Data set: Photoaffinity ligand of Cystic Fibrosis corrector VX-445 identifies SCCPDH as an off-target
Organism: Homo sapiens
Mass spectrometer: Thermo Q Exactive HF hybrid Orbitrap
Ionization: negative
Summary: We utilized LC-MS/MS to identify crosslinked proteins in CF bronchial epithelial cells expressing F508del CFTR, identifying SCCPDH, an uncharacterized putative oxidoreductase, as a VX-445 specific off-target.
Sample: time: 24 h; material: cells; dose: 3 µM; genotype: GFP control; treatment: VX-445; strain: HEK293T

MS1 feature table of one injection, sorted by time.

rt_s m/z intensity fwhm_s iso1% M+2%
1057 89.024 1.5e5 2 - -
1057 107.025 5.6e4 2 - -
1058 190.928 7.4e4 2 - -
1058 95.025 3.6e4 4 - -
1059 146.938 4.9e4 6 - -
1059 146.965 7.3e4 2 - -
1060 78.959 8.2e4 2 - -
1060 162.838 4.1e4 54 - -
1061 116.928 3.3e4 48 - -
1061 132.867 1.6e5 4 - -
1061 89.024 1.4e5 2 - -
1063 78.959 8.5e4 6 - -
1063 146.965 7.6e4 10 - -
1063 146.938 4.9e4 3 - -
1064 89.024 1.6e5 2 - -
1064 134.046 5.7e4 2 - -
1065 190.928 7.6e4 10 - -
1065 107.025 5.9e4 8 - -
1065 106.041 6.7e4 3 - -
1066 89.024 1.4e5 3 - -
1067 95.025 3.8e4 25 - -
1067 106.041 9.2e4 10 6 -
1068 109.040 4.4e4 12 - -
1068 174.956 1.9e5 4 - -
1068 78.959 8.7e4 5 - -
1069 90.010 6.0e4 12 - -
1070 164.956 3.3e4 130 - -
1071 146.965 7.7e4 2 - -
1072 174.956 1.9e5 4 - -
1073 134.047 5.6e4 14 - -
1073 146.965 7.8e4 6 - -
1073 146.938 4.9e4 17 - -
1073 84.009 2.7e4 456 - -
1073 162.838 3.9e4 4 - -
1073 132.867 1.7e5 5 - -
1073 104.025 4.6e4 19 - -
1074 89.024 1.6e5 20 - -
1074 122.035 2.2e4 709 - -
1074 190.928 7.3e4 2 5 -
1075 107.025 6.0e4 6 - -
1075 78.959 8.4e4 2 - -
1076 109.040 4.7e4 16 - -
1077 90.010 5.8e4 4 - -
1077 146.965 7.6e4 3 - -
1078 190.928 7.1e4 10 - -
1078 92.025 2.2e4 358 - -
1079 116.928 3.1e4 15 - -
1080 146.965 7.5e4 2 - -
1080 107.025 5.8e4 6 - -
1080 174.956 1.9e5 21 - -
1080 78.959 8.3e4 6 - -
1080 90.010 5.7e4 12 6 -
1081 180.973 4.9e4 27 - -
1082 191.019 4.7e4 110 - -
1082 162.839 4.4e4 12 - -
1084 146.965 8.2e4 5 - -
1084 78.959 8.2e4 2 - -
1084 134.046 6.0e4 4 - -
1085 146.965 7.4e4 1 - -
1085 78.959 8.3e4 5 - -
1086 132.867 1.6e5 4 - -
1087 146.965 7.8e4 2 - -
1087 190.928 6.8e4 2 - -
1087 146.938 4.6e4 21 - -
1087 89.024 1.5e5 4 - -
1087 107.025 5.4e4 4 - -
1089 146.965 7.7e4 3 - -
1089 190.928 7.6e4 3 - -
1089 134.046 5.8e4 15 - -
1089 91.030 3.4e4 34 - -
1090 107.025 5.6e4 4 - -
1093 132.867 1.6e5 9 - -
1093 89.024 1.5e5 5 - -
1093 78.959 8.4e4 3 - -
1093 107.025 5.8e4 3 - -
1093 90.010 5.6e4 5 - -
1093 162.838 4.2e4 7 - -
1093 190.928 6.8e4 1 - -
1094 78.959 8.3e4 6 - -
1095 107.025 5.8e4 3 - -
1097 174.955 1.7e5 7 - -
1097 107.025 6.0e4 4 - -
1097 162.838 4.4e4 6 - -
1098 146.965 8.4e4 5 - -
1098 132.867 1.6e5 2 - -
1099 190.928 7.9e4 14 - -
1099 160.842 4.0e4 2 - -
1101 134.046 5.2e4 3 - -
1101 78.959 7.8e4 1 - -
1102 89.024 1.5e5 5 - -
1102 162.838 3.9e4 2 - -
1102 164.956 3.5e4 25 - -
1103 78.959 8.3e4 2 - -
1103 146.965 8.0e4 4 - -
1104 90.010 6.0e4 3 - -
1104 132.867 1.6e5 10 - -
1104 109.040 4.5e4 17 - -
1105 104.025 4.7e4 46 - -
1106 89.024 1.5e5 3 - -
1106 107.025 5.7e4 14 - -
1106 121.040 3.8e4 401 - -
1106 146.965 7.4e4 1 - -
1106 134.046 5.7e4 28 - -
1106 106.041 8.0e4 28 - -
1106 90.010 5.7e4 3 - -
1107 146.965 8.0e4 1 - -
1107 78.959 7.9e4 4 - -
1110 146.965 8.3e4 8 - -
1110 78.959 8.3e4 3 - -
1110 89.024 1.5e5 4 - -
1110 190.928 7.5e4 6 3 -
1111 146.938 4.5e4 10 - -
1111 180.973 4.3e4 88 - -
1112 78.959 7.8e4 2 - -
1114 132.867 1.6e5 9 - -
1114 160.841 4.3e4 5 - -
1115 174.956 1.7e5 12 - -
1115 162.838 4.5e4 23 - -
1115 78.959 8.0e4 4 - -
1116 78.959 7.1e4 1 - -
1116 109.040 4.5e4 29 - -
1116 146.965 8.4e4 2 - -
1117 89.024 1.5e5 6 - -
1118 146.938 4.6e4 2 - -
1118 89.024 1.5e5 2 - -
1119 174.955 1.7e5 2 - -
1119 160.841 4.4e4 4 - -
1119 190.928 7.0e4 9 - -
1121 146.965 8.5e4 7 - -
1122 107.025 6.0e4 15 - -
1123 78.959 8.1e4 7 - -
1123 89.024 1.4e5 2 - -
1126 146.965 8.5e4 4 - -
1127 95.025 3.9e4 44 - -
1127 132.867 1.5e5 7 - -
1128 78.959 7.9e4 4 - -
1129 190.928 6.4e4 4 - -
1129 146.965 8.3e4 4 - -
1129 190.928 6.3e4 1 - -
1130 89.024 1.4e5 3 - -
1130 107.025 5.9e4 3 - -
1130 132.867 1.5e5 2 - -
1130 91.030 3.5e4 49 - -
1132 116.928 3.2e4 14 - -
1132 89.024 1.4e5 3 - -
1132 132.867 1.5e5 3 - -
1132 134.046 5.4e4 2 - -
1133 106.041 7.9e4 15 6 -
1133 174.956 1.7e5 33 - -
1134 104.025 4.3e4 5 - -
1134 94.005 2.6e4 347 - -
1134 96.970 2.1e5 2 - -
1136 89.024 1.5e5 4 - -
1136 78.959 8.1e4 7 - -
1136 146.965 8.3e4 3 - -
1136 134.047 5.7e4 4 - -
1136 160.841 4.6e4 16 - -
1137 146.965 8.4e4 6 - -
1138 109.040 4.3e4 36 - -
1139 107.025 5.6e4 9 - -
1139 96.970 2.1e5 2 - -
1139 89.024 1.5e5 8 - -
1140 190.928 6.5e4 4 - -
1142 96.970 2.2e5 6 - -
1143 104.025 4.4e4 17 - -
1145 190.928 6.8e4 12 - -
1145 162.838 4.2e4 36 - -
1146 132.867 1.6e5 1 - -
1146 90.010 6.1e4 42 - -
1146 134.046 5.9e4 10 - -
1146 116.025 3.0e4 371 - -
1146 89.024 1.4e5 4 - -
1146 107.025 5.9e4 5 - -
1146 91.030 3.4e4 22 - -
1146 96.970 2.2e5 1 - -
1150 89.024 1.4e5 1 - -
1150 146.965 8.6e4 4 - -
1150 107.025 5.5e4 5 - -
1150 146.938 4.4e4 8 - -
1153 90.010 5.5e4 4 - -
1153 132.867 1.5e5 4 - -
1153 78.959 8.0e4 10 - -
1153 134.046 5.5e4 6 - -
1153 107.025 5.4e4 2 - -
1155 89.024 1.5e5 5 - -
1156 90.010 5.7e4 8 - -
1156 146.965 8.6e4 4 - -
1156 107.025 5.9e4 2 - -
1156 132.867 1.6e5 4 - -
1156 89.024 1.4e5 9 - -
1157 104.025 4.7e4 3 - -
1158 190.928 6.5e4 7 - -
1160 107.025 5.8e4 3 - -
1161 174.956 1.6e5 56 - -
1161 107.025 5.5e4 1 - -
1163 107.025 5.5e4 2 - -
1164 190.928 6.3e4 4 - -
1164 104.025 4.3e4 13 - -
1165 90.010 5.8e4 2 - -
1165 146.938 4.2e4 56 - -
1165 89.024 1.5e5 4 - -
1166 107.025 5.5e4 7 - -
1167 134.046 5.8e4 14 - -
1167 146.965 9.4e4 4 - -
1169 89.024 1.4e5 3 - -
1169 134.046 5.1e4 1 8 -
1170 78.959 7.5e4 9 - -
1170 146.965 8.2e4 3 - -
1172 146.965 8.6e4 3 - -
1172 96.970 2.0e5 2 - -
1172 190.928 6.3e4 7 - -
1172 107.025 5.7e4 4 - -
1172 104.025 4.4e4 20 - -
1173 160.841 4.3e4 11 - -
1174 96.969 2.1e5 2 - -
1174 132.867 1.5e5 2 - -
1174 89.024 1.4e5 4 - -
1175 132.867 1.4e5 7 - -
1177 146.965 8.7e4 2 - -
1178 89.024 1.5e5 6 - -
1178 96.970 2.1e5 12 - -
1179 146.965 8.9e4 6 - -
1181 107.025 5.8e4 8 7 -
1182 162.838 4.4e4 51 - -
1183 132.867 1.5e5 2 - -
1183 134.046 5.6e4 26 - -
1183 78.959 7.3e4 5 - -
1184 190.928 6.5e4 20 - -
1186 146.965 8.8e4 7 - -
1186 107.025 5.5e4 8 - -
1187 132.867 1.5e5 4 - -
1187 78.959 7.3e4 2 - -
1188 109.040 4.1e4 370 - -
1189 132.867 1.4e5 4 - -
1190 89.024 1.5e5 10 - -
1191 78.959 7.5e4 8 - -
1193 132.867 1.5e5 3 - -
1194 146.965 8.4e4 3 - -
1196 132.867 1.3e5 2 - -
1197 96.970 2.1e5 3 - -
1197 78.959 7.6e4 5 - -
1198 107.025 5.7e4 6 - -
1198 96.970 2.0e5 2 - -
1198 90.010 6.0e4 29 - -
1199 132.867 1.4e5 2 - -
1199 78.959 7.2e4 2 - -
1199 89.024 1.4e5 4 - -
1199 190.928 6.0e4 5 - -
1200 132.867 1.6e5 12 - -
1200 104.025 4.4e4 89 - -
1201 90.010 5.3e4 3 - -
1202 96.970 2.1e5 3 - -
1202 78.959 7.2e4 3 - -
1203 146.965 9.0e4 2 - -
1203 190.928 6.2e4 3 - -
1205 107.024 5.4e4 4 - -
1206 89.024 1.4e5 4 - -
1207 78.959 7.7e4 6 - -
1207 146.965 8.7e4 3 - -
1208 146.965 8.7e4 6 - -
1209 90.010 5.4e4 26 - -
1209 134.046 5.9e4 12 - -
1209 107.025 5.4e4 11 - -
1212 190.928 6.2e4 24 - -
1213 89.024 1.4e5 10 - -
1213 96.970 2.0e5 4 - -
1213 146.965 8.6e4 2 - -
1214 106.041 7.1e4 8 - -
1215 162.838 4.1e4 39 - -
1217 96.970 2.0e5 3 - -
1217 134.046 5.2e4 11 - -
1218 78.959 7.2e4 12 - -
1224 134.047 5.6e4 2 - -
1224 89.024 1.4e5 6 - -
1225 96.970 2.1e5 16 - -
1227 174.956 1.4e5 68 - -
1229 90.010 5.4e4 1 - -
1230 89.024 1.4e5 3 - -
1230 134.046 5.3e4 6 - -
1231 107.025 5.4e4 24 - -
1232 164.956 4.0e4 460 - -
1234 78.959 6.9e4 9 - -
1235 190.928 5.8e4 4 - -
1235 96.970 1.9e5 3 - -
1237 132.867 1.4e5 4 - -
1239 146.965 9.2e4 13 - -
1239 134.046 5.4e4 12 - -
1239 90.010 5.2e4 11 - -
1240 146.965 8.6e4 2 - -
1240 78.959 6.7e4 9 - -
1241 89.024 1.5e5 10 - -
1241 96.970 2.0e5 7 - -
1241 107.025 5.1e4 5 6 -
1242 89.024 1.4e5 4 - -
1244 190.928 5.8e4 29 - -
1247 134.046 5.3e4 21 7 -
1247 132.867 1.5e5 11 - -
1248 96.970 2.0e5 5 - -
1248 107.025 5.3e4 15 - -
1249 89.024 1.4e5 7 - -
1250 146.965 9.7e4 15 - -
1252 78.959 6.9e4 29 - -
1253 91.030 3.3e4 388 - -
1258 146.965 8.7e4 3 - -
1259 96.970 1.8e5 8 - -
1260 146.965 8.8e4 6 - -
1266 96.970 1.8e5 5 - -
1272 132.867 1.5e5 23 - -
1272 107.025 5.2e4 25 - -
1273 95.025 3.5e4 263 - -
1273 89.024 1.4e5 21 - -
1278 89.024 1.4e5 2 - -
1279 146.965 9.5e4 13 - -
1282 90.010 5.3e4 267 - -
1284 96.970 1.9e5 24 - -
1284 132.867 1.5e5 10 - -
1285 146.965 9.2e4 4 - -
1287 89.024 1.5e5 12 - -
1287 107.025 5.3e4 7 - -
1289 78.959 6.4e4 17 - -
1293 174.956 1.1e5 5 - -
1294 106.041 9.0e4 4 6 -
1295 132.867 1.4e5 5 - -
1296 146.965 9.3e4 11 - -
1296 89.024 1.4e5 6 - -
1296 78.959 6.3e4 4 - -
1299 174.956 1.1e5 8 - -
1299 96.970 1.8e5 18 - -
1302 89.024 1.3e5 11 - -
1302 146.965 9.0e4 8 - -
1304 132.867 1.4e5 14 - -
1305 78.959 7.1e4 8 - -
1305 174.956 1.1e5 2 - -
1306 174.956 1.1e5 29 - -
1307 78.959 6.2e4 13 - -
1308 146.965 9.2e4 15 - -
1310 96.970 1.7e5 2 - -
1315 96.970 1.7e5 2 - -
1316 132.867 1.5e5 8 - -
1316 96.969 1.7e5 8 - -
1322 146.965 9.2e4 5 - -
1324 96.970 1.6e5 3 - -
1324 78.959 6.0e4 51 - -
1325 132.867 1.5e5 30 - -
1331 146.965 9.2e4 10 - -
1333 106.041 1.1e5 2 - -
1337 96.970 1.7e5 34 - -
1338 174.956 1.0e5 10 4 -
1339 107.025 5.2e4 255 - -
1340 146.965 9.3e4 17 - -
1341 89.024 1.3e5 2 - -
1357 132.867 1.4e5 6 - -
1362 96.970 1.6e5 11 - -
1366 174.956 9.4e4 23 - -
1369 132.867 1.5e5 13 - -
1374 89.024 1.4e5 72 - -
1375 132.867 1.3e5 2 - -
1375 146.965 9.8e4 33 - -
1383 132.867 1.4e5 14 - -
1386 96.970 1.5e5 26 - -
1389 78.959 5.9e4 185 - -
1396 106.040 1.1e5 1 - -
1402 96.970 1.4e5 8 - -
1402 89.024 1.3e5 9 - -
1403 254.926 2.2e4 438 - -
1408 96.970 1.5e5 170 - -
1408 146.965 8.8e4 68 - -
1447 106.040 9.0e4 2 - -
1458 106.040 1.1e5 1 - -
1463 106.040 9.9e4 4 5 -
1482 106.041 1.4e5 1 - -
1505 106.041 1.6e5 1 - -
1509 106.041 1.4e5 1 - -
1532 106.040 1.4e5 1 - -
1537 106.041 1.5e5 1 - -
1548 106.041 1.2e5 5 - -
1554 106.041 1.5e5 1 - -
1564 106.041 1.9e5 3 4 -
1573 106.041 1.8e5 1 - -
1574 106.041 1.4e5 2 - -
1586 106.041 1.5e5 2 - -
1592 106.041 1.4e5 2 - -
1598 106.041 1.4e5 3 6 -
1604 106.041 1.9e5 3 5 -
1617 106.041 1.2e5 3 - -
1626 106.041 1.3e5 3 - -
1629 106.040 1.4e5 1 - -
1631 106.041 1.0e5 2 - -
1635 106.041 1.5e5 2 - -
1639 94.995 3.1e4 280 - -
1640 106.041 1.3e5 1 - -
1645 106.040 1.4e5 1 - -
1655 106.040 1.3e5 1 - -
1660 106.041 1.4e5 2 - -
1666 106.041 1.3e5 1 - -
1675 136.862 2.2e4 9 - -
1679 83.025 3.9e4 1 - -
1686 136.862 2.1e4 3 - -
1688 136.862 2.1e4 5 - -
1697 106.041 1.9e5 1 - -
